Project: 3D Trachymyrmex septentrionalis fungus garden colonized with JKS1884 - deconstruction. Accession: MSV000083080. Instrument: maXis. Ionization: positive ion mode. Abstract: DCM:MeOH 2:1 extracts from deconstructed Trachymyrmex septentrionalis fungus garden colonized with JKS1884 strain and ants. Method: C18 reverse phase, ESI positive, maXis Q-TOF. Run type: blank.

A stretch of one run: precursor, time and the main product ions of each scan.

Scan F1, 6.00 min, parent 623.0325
540.006 100
623.032 94
477.989 42
558.017 35
475.995 25
393.970 22
455.986 22
413.977 18
415.972 15
331.954 11
541.008 11
351.960 10
289.945 8
457.985 7

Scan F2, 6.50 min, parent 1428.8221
682.633 100
683.644 42
942.658 22
300.285 7
261.035 7
734.666 7
682.574 6
684.625 6
911.597 6
844.681 6
254.821 6
226.112 6
667.635 6
449.270 6

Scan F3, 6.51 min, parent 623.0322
540.006 100
623.032 85
477.988 40
558.017 33
393.970 25
475.994 20
455.987 19
413.976 14
415.972 13
541.010 12
331.954 10
351.959 9
289.944 8
457.982 8

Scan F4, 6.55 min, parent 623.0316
540.006 100
623.033 93
477.990 40
558.017 31
475.993 26
393.970 25
455.987 20
415.971 14
413.978 14
331.953 12
541.008 12
351.960 10
289.944 7
457.985 6

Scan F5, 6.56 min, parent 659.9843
208.206 100
502.498 86
520.510 50
336.325 42
503.499 21
209.216 18
521.507 15
364.351 10
107.091 9
206.194 7
190.967 7
312.318 7
369.146 7
180.179 6

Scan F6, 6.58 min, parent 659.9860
208.206 100
502.497 60
520.510 43
336.326 32
521.512 20
206.189 15
503.499 13
97.104 8
209.204 7
337.323 6
135.112 6
522.514 6
107.090 6
173.984 6

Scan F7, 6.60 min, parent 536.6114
536.615 100
284.328 12
377.205 6
248.892 5
534.589 5
231.095 5
241.196 5
184.075 4
373.445 4
489.206 4
362.095 4
308.177 4
391.242 4
332.215 3

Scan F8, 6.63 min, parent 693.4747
693.474 100
208.206 13
150.055 5
291.080 5
504.511 4
327.038 4
327.106 4
117.037 3
151.056 3
404.240 3
510.313 3
229.075 3
235.063 3
277.134 3

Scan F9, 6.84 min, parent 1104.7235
682.636 100
683.642 38
684.628 14
622.024 9
300.286 7
664.617 6
424.374 5
682.565 5
531.284 5
685.648 4
665.626 4
646.589 3
680.628 3
283.289 3

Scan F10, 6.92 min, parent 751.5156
751.517 100
184.075 18
209.213 3
277.101 3
587.489 3
186.075 2
573.224 2
124.043 2
241.145 2
202.105 2
341.296 2
135.088 2
185.076 2
492.262 2

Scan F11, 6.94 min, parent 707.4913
707.490 100
184.072 22
185.075 4
162.081 3
705.485 3
437.189 2
705.440 2
632.630 2
528.483 2
644.008 1
239.176 1
261.038 1
368.885 1
275.959 1

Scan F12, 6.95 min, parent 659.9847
208.206 100
502.496 87
520.511 70
336.326 39
133.087 31
503.501 23
521.514 16
209.209 12
337.329 12
138.053 10
459.271 10
177.112 9
312.322 6
135.119 6

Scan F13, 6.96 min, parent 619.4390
540.008 100
619.439 95
477.990 42
558.018 35
475.994 25
393.972 24
455.989 21
413.977 14
415.973 13
331.954 11
351.961 8
457.983 8
541.011 6
289.942 5

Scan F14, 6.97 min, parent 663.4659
663.463 100
208.206 50
502.495 30
520.507 27
336.325 16
503.498 13
521.518 13
209.211 7
180.178 6
622.028 6
504.504 5
312.324 4
121.097 3
142.030 3

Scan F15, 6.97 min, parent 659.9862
208.207 100
502.498 77
520.510 53
503.501 28
336.325 27
521.517 18
206.190 16
177.115 12
180.174 12
121.103 11
337.331 8
133.087 8
209.211 6
332.204 6

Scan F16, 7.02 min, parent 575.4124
575.413 100
519.259 35
520.251 18
319.191 7
386.240 6
205.157 6
433.238 6
537.265 6
422.089 5
277.091 5
298.346 5
491.268 5

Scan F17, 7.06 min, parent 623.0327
540.006 100
623.032 96
477.989 39
558.018 35
393.970 28
475.993 25
455.986 23
415.972 15
413.976 14
541.009 14
331.953 11
351.958 9
289.941 7
457.983 5

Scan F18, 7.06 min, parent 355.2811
355.282 100
338.377 95
339.379 13
296.332 11
338.328 5
100.116 3
97.049 3
107.054 2
324.331 2
247.244 2
338.095 2
161.106 1
255.139 1
284.281 1

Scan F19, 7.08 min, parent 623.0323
540.006 100
623.032 86
477.989 43
558.016 34
393.970 27
475.994 23
455.988 23
413.977 17
415.972 14
331.954 12
351.960 12
541.009 12
457.983 9
289.944 8

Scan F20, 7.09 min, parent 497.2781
497.275 100
441.213 45
494.563 10
161.096 5
385.162 5
282.273 4
308.108 4
171.018 4
166.018 4
442.205 4
123.108 3

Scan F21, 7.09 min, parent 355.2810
338.376 100
339.380 17
296.331 9
100.114 7
339.339 3
282.317 2
355.280 2
117.074 2
121.030 2
294.317 2
340.383 2
207.198 1
177.087 1
258.169 1

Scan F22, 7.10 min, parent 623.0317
540.005 100
623.031 85
477.990 37
558.016 37
393.969 22
475.992 22
455.988 17
415.970 15
331.953 14
541.010 14
413.974 13
351.960 10
289.942 6
457.981 6

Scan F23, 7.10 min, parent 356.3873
338.376 100
339.381 23
356.386 16
296.328 7
100.112 5
354.374 4
282.314 4
354.408 4
283.310 3
340.371 3
284.336 2
117.075 2
297.336 2
312.302 2

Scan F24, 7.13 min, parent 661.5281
208.206 100
502.494 64
520.506 48
503.500 32
336.329 17
209.211 16
521.520 15
206.189 9
180.172 8
337.328 7
522.511 6
312.330 6
204.088 5
108.087 5

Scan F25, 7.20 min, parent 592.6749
592.673 100
184.076 4
430.224 4
590.659 4
222.215 3
204.067 3
266.046 3
231.040 3
445.285 3

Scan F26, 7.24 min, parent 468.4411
368.350 100
311.293 82
468.443 27
312.297 19
369.359 19
328.319 14
466.535 13
102.091 9
123.121 8
370.356 5
103.049 4
176.076 3
450.460 3
184.078 3

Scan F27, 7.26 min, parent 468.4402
368.352 100
311.293 67
468.439 31
312.297 24
328.320 18
102.093 16
369.357 14
466.527 10
329.328 6
128.106 3
267.271 3
184.171 3
412.387 3
313.298 3

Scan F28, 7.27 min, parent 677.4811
677.482 100
184.073 82
127.103 2
192.180 2
207.196 2
671.208 2
185.071 1
342.693 1
96.089 1
119.088 1
206.190 1
349.283 1

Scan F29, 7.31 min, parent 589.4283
589.428 100
559.022 2
340.386 1
134.079 1
277.215 1
141.129 1
377.343 1
197.205 1
257.184 1

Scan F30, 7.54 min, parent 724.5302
337.273 100
184.074 62
540.476 51
664.468 24
338.277 24
665.473 24
388.256 17
541.478 17
185.071 12
146.984 12
542.489 8
123.120 8
263.237 7
339.294 7

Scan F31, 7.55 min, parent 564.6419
564.640 100
313.370 2
284.298 2
562.625 2
226.961 1
124.091 1
200.983 1
158.963 1
230.147 1
548.589 1
310.312 1
267.271 1
283.266 1
562.579 1

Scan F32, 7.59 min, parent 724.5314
337.273 100
184.075 51
540.472 40
541.475 37
146.983 32
664.464 28
338.275 17
388.261 15
665.471 14
185.079 13
186.078 11
121.105 10
389.261 8
290.285 7

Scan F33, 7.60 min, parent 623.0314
540.006 100
623.032 89
477.988 42
558.016 25
455.987 25
475.994 24
393.970 23
413.976 16
331.954 16
415.971 14
541.007 12
351.960 9
457.984 7
289.941 6

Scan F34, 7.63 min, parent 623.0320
540.006 100
623.032 82
477.989 45
558.017 36
393.971 26
475.992 26
455.986 23
413.976 18
415.969 15
331.952 13
541.012 12
351.959 8
457.983 8
289.942 7

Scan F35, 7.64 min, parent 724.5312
337.273 100
184.073 75
540.473 43
664.465 38
338.279 32
146.980 25
388.260 23
541.480 22
185.077 15
665.469 14
587.495 10
204.088 10
339.286 8
666.468 8

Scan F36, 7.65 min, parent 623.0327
540.006 100
623.033 96
477.989 43
558.015 39
393.970 27
475.992 25
455.986 23
413.978 17
415.972 16
331.952 13
541.008 12
351.960 9
457.985 8
289.944 7

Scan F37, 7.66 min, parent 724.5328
337.273 100
540.474 56
184.074 56
338.275 33
664.465 28
541.475 16
388.263 15
665.471 13
146.983 11
185.078 10
339.281 10
587.498 9
109.102 6
290.280 6

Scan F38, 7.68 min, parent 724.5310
337.272 100
540.475 78
184.073 77
664.465 57
146.983 34
338.280 29
541.474 29
665.463 14
388.258 13
666.481 13
339.286 12
587.504 11
542.483 10
208.205 8

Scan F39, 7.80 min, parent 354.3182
184.075 100
208.206 35
125.002 27
97.049 12
338.375 12
117.074 11
97.106 11
108.053 9
109.103 8
264.266 8
336.356 8
206.198 8
192.169 7
185.080 7

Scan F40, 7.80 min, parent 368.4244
368.423 100
200.237 14
184.075 6
366.405 5
185.075 3
228.266 3
217.187 2
183.101 2
282.311 2
172.206 2
227.114 2
158.147 2
193.086 2
270.323 2

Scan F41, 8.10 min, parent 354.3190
184.073 100
208.206 66
125.000 14
352.393 11
209.209 9
185.073 5
180.175 5
98.987 3
181.176 3
121.101 2
109.105 2
236.238 2
107.087 1
312.332 1

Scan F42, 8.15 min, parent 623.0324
540.006 100
623.033 93
477.988 40
558.016 32
475.992 28
393.969 25
455.988 18
620.706 17
415.971 16
413.979 15
541.009 12
331.953 11
351.959 10
289.942 8

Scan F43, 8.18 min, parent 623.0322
540.006 100
623.033 88
477.990 43
558.016 35
393.969 24
455.986 23
475.994 22
620.707 17
413.977 16
331.953 15
415.972 14
541.009 11
351.959 9
329.959 7

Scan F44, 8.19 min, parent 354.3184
184.074 100
208.207 49
124.999 14
180.174 13
185.076 11
209.211 9
352.395 6
312.324 5
147.083 3
96.085 3
181.173 3
313.324 2
114.082 2
138.109 2

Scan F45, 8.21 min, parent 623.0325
540.006 100
623.033 92
477.989 34
558.018 32
475.993 23
393.971 22
455.989 20
620.705 16
541.009 15
413.976 14
415.973 14
331.956 11
351.960 10
457.984 6

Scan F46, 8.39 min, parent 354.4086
354.409 100
184.074 20
208.206 12
185.075 2
352.390 2
209.212 1
125.002 1
312.325 1
180.176 1
186.079 1
210.215 1
207.999 1
116.106 1
208.175 1

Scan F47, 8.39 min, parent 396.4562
396.456 100
284.333 10
380.419 6
200.236 4
394.399 4
394.446 3
381.432 3
285.330 3
228.259 2
110.100 2
111.122 2
273.078 2
172.041 2
282.334 2

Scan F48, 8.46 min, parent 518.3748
361.193 100
417.255 34
305.130 26
362.197 21
473.318 11
418.259 9
306.130 7
249.068 6
363.204 5
474.321 5
282.314 1
419.264 1

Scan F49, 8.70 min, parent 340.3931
340.393 100
338.342 23
121.105 1
256.296 1
112.114 1
296.334 1
137.134 1
157.991 1
109.099 1
297.166 1
284.325 1
138.132 1
221.234 1

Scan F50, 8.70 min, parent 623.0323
623.031 100
540.005 92
477.988 34
558.016 28
620.704 25
475.992 22
393.970 20
455.987 15
415.970 13
413.977 12
541.006 12
331.954 9
351.960 8
457.981 6

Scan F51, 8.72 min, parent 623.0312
540.007 100
623.032 86
477.990 42
558.016 36
620.705 29
393.969 24
475.993 23
455.987 21
413.979 18
415.970 17
541.009 13
351.958 11
331.953 10
289.943 8

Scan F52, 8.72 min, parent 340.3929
340.393 100
338.340 12
109.104 1
184.074 1
338.214 1
95.088 1
114.095 1
256.294 1
97.066 1
297.131 1
149.125 1
199.157 1
210.172 1
137.100 1

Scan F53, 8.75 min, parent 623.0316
623.032 100
540.005 92
477.988 33
558.017 30
620.705 29
475.993 21
455.987 18
393.969 17
415.973 12
413.976 11
541.008 10
331.953 9
351.960 8
289.943 7

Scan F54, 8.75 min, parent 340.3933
340.393 100
338.342 12
174.116 1
114.125 1
150.137 1
319.083 1
111.115 1
139.052 1
320.329 1
298.313 1
114.092 1
303.299 1
296.324 1
164.041 1

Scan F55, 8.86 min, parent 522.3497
520.577 100
270.313 80
268.301 65
300.324 43
309.104 39
296.331 33
267.274 32
365.170 30
506.555 28
253.045 28
239.242 25
328.356 23
269.295 18
99.109 17

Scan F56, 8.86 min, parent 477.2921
253.042 100
309.108 41
254.047 14
365.168 11
271.053 9
327.116 8
310.114 7
147.117 6
363.174 4
284.334 4
251.046 4
366.173 3
421.232 3
119.087 3

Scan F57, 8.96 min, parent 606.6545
606.657 100
296.330 12
352.392 11
590.658 8
323.323 7
267.267 6
604.662 4
604.630 4
324.324 4
268.254 4
300.334 4
340.386 3
591.664 3
297.335 3

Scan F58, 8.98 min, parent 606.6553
606.653 100
352.393 8
328.352 6
323.330 5
296.335 5
590.651 5
267.264 3
340.384 3
338.383 3
604.531 3
284.325 3
591.658 2
151.156 2
270.312 2

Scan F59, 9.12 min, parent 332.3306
332.330 100
120.084 11
108.084 10
106.078 6
105.069 5
165.125 4
188.089 4
258.865 4
133.108 4

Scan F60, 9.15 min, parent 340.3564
340.357 100
338.342 13

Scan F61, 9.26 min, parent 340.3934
340.393 100
338.341 38
137.138 4
338.306 4
322.341 3
111.085 2
277.085 2
232.975 2
108.089 2
324.161 2
338.184 2
210.009 2
217.112 2
227.899 2

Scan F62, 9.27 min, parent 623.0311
540.005 100
623.032 94
620.704 61
477.989 44
558.016 33
475.990 30
393.970 29
455.987 28
415.974 15
331.952 15
541.007 12
413.976 12
351.959 9
289.941 9

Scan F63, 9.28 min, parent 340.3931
340.393 100
338.340 47
322.344 5
95.082 4
321.320 3
170.105 3
322.280 3
201.050 3
203.066 3
292.301 3
100.075 3
121.102 3
323.289 3
270.277 3

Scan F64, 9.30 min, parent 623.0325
540.008 100
623.031 95
620.705 80
558.017 36
477.988 33
475.994 22
393.970 22
455.985 19
415.973 17
413.978 16
541.013 13
331.953 12
457.985 10
351.961 10

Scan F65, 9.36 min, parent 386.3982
284.331 100
300.324 95
282.316 94
301.327 21
368.388 20
285.332 18
283.318 15
369.389 7
338.381 6
386.398 4
302.334 3
323.334 2
339.374 2
212.236 2

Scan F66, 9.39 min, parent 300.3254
254.282 100
255.285 18
300.329 12
298.343 11
226.255 8
100.114 5
142.159 4
282.322 4
298.306 4
114.131 3
240.270 3
256.293 3
184.898 3
227.262 3

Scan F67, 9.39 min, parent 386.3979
284.333 100
282.315 96
300.325 88
285.337 28
368.389 23
283.317 21
383.446 16
301.328 13
384.447 12
338.378 10
97.071 10
340.194 9
339.400 9
184.888 8

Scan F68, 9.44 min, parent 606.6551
606.652 100
352.390 8
604.675 6
590.658 6
296.321 5
270.313 4
604.642 4
340.397 4
323.325 3
267.265 3
137.130 3
300.326 3
282.281 2
139.153 2

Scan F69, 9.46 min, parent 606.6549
606.654 100
323.328 8
296.331 8
267.272 7
604.654 7
282.316 4
284.329 4
328.354 4
352.398 3
264.264 3
437.179 3
496.269 3
285.334 3
326.387 2

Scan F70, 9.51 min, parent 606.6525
606.655 100
296.331 9
267.265 8
590.655 7
323.329 6
604.654 6
356.384 5
326.372 4
352.399 4
284.327 4
282.317 3
328.364 3
340.384 3
353.407 3

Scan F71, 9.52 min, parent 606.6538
606.655 100
296.330 12
352.392 9
323.325 7
267.275 6
590.636 5
604.653 4
340.397 4
353.396 3
284.330 3
285.335 3
296.292 3
328.357 2
268.267 2

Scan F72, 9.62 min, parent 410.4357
410.439 100
158.157 16
408.422 15
394.445 11
338.337 9
356.354 9
140.105 7
255.289 6
284.323 6
324.329 6
135.101 5
100.075 5
363.264 5
107.972 4

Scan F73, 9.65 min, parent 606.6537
606.653 100
352.395 7
604.677 6
284.331 5
267.268 4
323.332 4
296.328 3
604.639 3
268.267 3
590.645 2
270.316 2
340.377 2
530.569 2
181.082 1

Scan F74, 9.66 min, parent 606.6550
606.654 100
267.268 12
352.392 6
296.330 5
284.330 4
323.329 4
328.358 4
326.377 3
590.651 3
604.670 3
280.295 2
588.644 2
370.385 2
300.332 2

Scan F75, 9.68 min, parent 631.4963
474.313 100
530.375 62
586.440 32
475.315 25
418.251 24
531.378 19
587.439 14
362.190 5
476.320 4
419.254 4
532.380 4
588.454 4
324.208 2
629.562 1

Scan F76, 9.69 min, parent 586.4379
474.313 100
418.254 43
530.369 27
475.313 25
586.434 13
419.256 10
362.193 8
250.064 6
184.057 5
531.350 5
584.622 5
282.160 5
363.183 4
362.161 4

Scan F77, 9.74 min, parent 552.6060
550.624 100
552.605 89
296.329 46
356.388 27
267.268 24
297.335 7
534.597 7
300.326 6
338.378 5
535.599 4
298.346 4
284.327 4
357.386 4
282.316 4

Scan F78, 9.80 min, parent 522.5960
522.594 100
270.313 4
296.327 4
520.580 3
268.298 3
506.564 1
282.312 1
356.381 1
239.239 1
240.268 1
284.333 1
271.323 1
328.354 1
340.382 1

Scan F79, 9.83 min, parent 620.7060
620.705 100
540.004 28
300.322 12
477.990 10
475.991 8
393.967 7
455.990 7
558.026 6
413.975 4
618.693 3
329.958 3
604.631 3
478.975 2
541.011 2

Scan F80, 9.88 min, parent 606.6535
606.658 100
323.331 10
267.266 7
296.332 6
479.269 5
604.666 4
590.656 4
352.389 4
177.094 4
282.320 3
353.412 3
328.357 3
340.393 3
300.326 3

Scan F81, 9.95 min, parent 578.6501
578.654 100
300.327 15
576.644 11
268.301 11
270.309 11
267.265 5
327.380 5
296.335 5
324.363 5
562.629 5
326.373 4
282.312 4
284.325 3
239.246 3

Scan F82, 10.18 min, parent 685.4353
685.435 100

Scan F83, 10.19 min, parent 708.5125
551.327 100
495.265 93
607.390 81
663.452 46
552.333 34
608.395 33
496.269 28
664.458 20
439.202 18
609.396 10
553.337 5
440.207 5
665.454 5
497.271 4

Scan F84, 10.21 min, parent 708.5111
551.328 100
607.391 87
495.265 84
663.454 52
608.394 34
552.331 34
496.269 26
664.457 23
439.203 14
609.400 8
553.334 7
665.457 6
497.272 5
440.205 4

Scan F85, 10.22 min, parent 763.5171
101.073 100
102.130 51
164.010 35
184.071 33
603.543 17
625.516 15
120.968 13
723.493 6
185.077 6
100.113 6
626.514 5
551.338 5
724.506 4
604.529 4

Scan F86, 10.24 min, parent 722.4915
685.435 100
495.265 38
551.328 38
607.392 27
496.269 14
552.332 12
608.395 11
663.456 11
439.204 7
664.454 5
686.438 4
553.338 3
440.207 2
609.397 2

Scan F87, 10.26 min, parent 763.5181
101.073 100
164.011 43
102.129 35
184.073 29
625.519 26
603.539 21
120.967 16
723.496 16
185.081 9
441.237 6
98.072 6
626.526 5
103.134 5
97.079 5

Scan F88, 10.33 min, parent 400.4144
282.313 100
283.313 21
344.353 19
300.323 11
284.332 10
98.098 6
296.330 6
314.345 4
297.330 4
315.328 4
345.356 4
139.076 4
153.975 4
196.954 4

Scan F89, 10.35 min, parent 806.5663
146.982 100
623.501 63
806.562 55
747.491 50
601.516 29
624.503 28
748.494 20
164.993 12
602.521 12
467.251 7
749.497 6
625.513 6
265.250 6
502.334 5

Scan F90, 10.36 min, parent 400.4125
282.317 100
344.348 48
284.337 22
283.321 18
345.350 8
398.234 8
133.981 8
280.303 7
284.282 6
175.145 6
300.324 5
118.966 5
282.091 4
241.050 4

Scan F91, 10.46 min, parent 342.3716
254.283 100
272.294 64
255.287 22
340.392 20
282.316 19
342.374 13
256.301 12
273.298 12
310.345 12
298.345 7
198.222 7
170.187 7
311.353 6
240.266 6
